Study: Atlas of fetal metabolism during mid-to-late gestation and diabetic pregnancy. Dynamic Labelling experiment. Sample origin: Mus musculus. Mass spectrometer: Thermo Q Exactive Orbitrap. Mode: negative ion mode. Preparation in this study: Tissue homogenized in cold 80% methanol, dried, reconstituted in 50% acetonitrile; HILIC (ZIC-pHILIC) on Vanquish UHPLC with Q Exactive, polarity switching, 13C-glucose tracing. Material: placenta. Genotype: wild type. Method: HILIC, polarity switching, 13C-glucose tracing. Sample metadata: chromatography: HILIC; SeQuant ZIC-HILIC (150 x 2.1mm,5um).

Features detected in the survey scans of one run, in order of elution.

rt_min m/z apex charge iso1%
3.26 143.0448 4.0e4 - -
3.26 136.0059 4.0e4 - -
3.26 325.1064 3.9e4 - -
3.26 258.1450 3.7e4 - -
3.26 163.0169 3.2e4 - -
3.26 111.0550 2.9e4 - -
3.26 223.0748 2.4e4 - -
3.26 96.0076 2.3e4 - -
3.26 335.9009 2.2e4 - -
3.26 321.0797 2.0e4 - -
3.26 201.0870 1.7e4 - -
3.26 281.1498 1.3e4 - -
3.31 246.0562 9.4e4 - -
3.31 208.0273 9.0e4 - -
3.31 196.0638 4.8e4 - -
3.31 154.9972 4.6e4 - -
3.31 107.0488 4.5e4 - -
3.31 223.1175 3.9e4 - -
3.31 224.0118 3.6e4 - -
3.31 380.9041 3.1e4 - -
3.31 312.9073 2.3e4 - -
3.31 207.0861 1.8e4 - -
3.31 195.0320 1.8e4 - -
3.31 161.0440 1.5e4 - -
3.31 208.9845 1.5e4 - -
3.31 301.9307 1.5e4 - -
3.31 276.0610 1.4e4 - -
3.31 207.1379 1.2e4 - -
3.31 241.9638 1.0e4 - -
3.31 237.0539 9.9e3 - -
3.31 194.1173 9.6e3 - -
3.36 132.0110 1.2e5 - -
3.36 276.9306 9.2e4 - -
3.36 90.0174 3.4e4 - -
3.36 200.0012 2.4e4 - -
3.36 302.0652 2.2e4 - -
3.36 316.8786 2.1e4 - -
3.36 246.9914 2.0e4 - -
3.36 125.8989 2.0e4 - -
3.36 214.0345 1.7e4 - -
3.36 160.0059 9.1e3 - -
3.42 221.0291 8.3e4 - -
3.42 180.0401 5.9e4 - -
3.42 119.0487 2.9e4 - -
3.42 275.9343 2.5e4 - -
3.42 225.0869 2.5e4 - -
3.42 215.1025 2.4e4 - -
3.42 165.0543 1.8e4 - -
3.42 362.9978 1.7e4 - -
3.42 134.8932 1.6e4 - -
3.42 163.0702 1.4e4 - -
3.42 288.0706 1.4e4 - -
3.42 124.0502 1.4e4 - -
3.42 254.0795 1.1e4 - -
3.42 95.0236 1.0e4 - -
3.42 318.8757 9.6e3 - -
3.42 256.9121 8.8e3 - -
3.42 146.0710 8.7e3 - -
3.47 155.0448 2.0e5 1 7
3.47 215.0661 8.5e4 - -
3.47 244.1292 5.9e4 - -
3.47 185.0112 3.6e4 - -
3.47 211.0147 2.8e4 - -
3.47 134.0345 2.5e4 - -
3.47 400.1203 1.5e4 - -
3.47 218.1133 1.4e4 - -
3.47 432.1166 1.2e4 - -
3.47 109.0280 1.1e4 - -
3.52 120.0552 2.7e4 - -
3.52 164.9824 2.2e4 - -
3.52 135.0491 2.0e4 - -
3.52 200.0917 1.3e4 - -
3.52 162.0659 9.4e3 - -
3.58 88.0390 1.1e5 - -
3.58 240.0842 5.9e4 - -
3.58 122.0233 1.6e4 - -
3.58 94.9761 1.3e4 - -
3.58 163.1115 1.2e4 - -
3.63 161.0077 1.1e5 - -
3.63 356.0281 9.0e4 - -
3.63 146.0808 5.3e4 - -
3.63 379.0141 4.9e4 - -
3.63 236.0551 3.5e4 - -
3.63 309.1116 2.6e4 - -
3.63 370.9535 2.1e4 - -
3.63 164.0009 1.7e4 - -
3.63 328.1060 1.6e4 - -
3.63 278.9276 1.0e4 - -
3.63 407.1455 9.2e3 - -
3.68 180.0322 1.2e5 - -
3.68 187.9985 8.0e4 - -
3.68 175.0599 3.8e4 - -
3.68 302.9270 3.2e4 - -
3.68 377.1045 3.1e4 - -
3.68 222.9907 3.0e4 - -
3.68 429.1894 2.4e4 - -
3.68 199.9528 2.3e4 - -
3.68 174.0547 1.5e4 - -
3.74 173.0442 5.7e4 - -
3.74 261.0540 4.8e4 - -
